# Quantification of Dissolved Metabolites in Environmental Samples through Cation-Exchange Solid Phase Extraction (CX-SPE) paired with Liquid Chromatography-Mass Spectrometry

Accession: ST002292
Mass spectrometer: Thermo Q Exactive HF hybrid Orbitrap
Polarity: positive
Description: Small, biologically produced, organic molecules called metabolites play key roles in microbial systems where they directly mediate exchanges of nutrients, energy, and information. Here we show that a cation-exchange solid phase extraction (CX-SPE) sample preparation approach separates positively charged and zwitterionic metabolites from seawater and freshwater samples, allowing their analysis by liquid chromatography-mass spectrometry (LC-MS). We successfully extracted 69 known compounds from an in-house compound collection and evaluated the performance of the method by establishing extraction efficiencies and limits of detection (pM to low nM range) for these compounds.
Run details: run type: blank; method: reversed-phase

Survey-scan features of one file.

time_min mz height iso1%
9.58 107.086 5.8e4 -
9.58 213.925 4.8e4 -
9.58 101.980 4.5e4 -
9.58 299.149 4.0e4 -
9.59 209.077 1.8e5 -
9.59 135.081 9.6e4 -
9.59 499.165 6.0e4 -
9.59 181.014 5.6e4 -
9.59 228.062 4.9e4 -
9.59 189.562 4.2e4 -
9.59 303.196 8.2e4 -
9.59 297.243 7.2e4 -
9.59 656.401 6.8e4 -
9.59 209.573 6.3e4 -
9.59 180.574 4.4e4 -
9.59 294.000 3.9e4 -
9.60 157.029 1.3e5 -
9.60 279.031 6.3e4 -
9.60 142.996 4.9e4 -
9.60 301.217 4.5e4 -
9.60 282.222 4.0e4 -
9.60 114.128 3.8e4 -
9.61 222.532 7.4e4 -
9.61 700.427 5.3e4 -
9.61 258.280 4.3e4 -
9.61 440.171 8.0e4 -
9.61 288.290 5.5e4 -
9.62 154.005 5.6e4 -
9.62 251.165 5.0e4 -
9.63 181.014 4.1e4 -
9.63 111.538 3.9e4 -
9.63 352.155 1.1e5 31
9.63 277.217 7.8e4 -
9.63 380.186 6.0e4 -
9.63 256.264 4.4e4 -
9.64 227.201 4.2e4 -
9.64 311.944 4.2e4 -
9.65 517.229 1.1e5 27
9.65 534.256 1.9e5 24
9.65 297.073 1.9e5 16
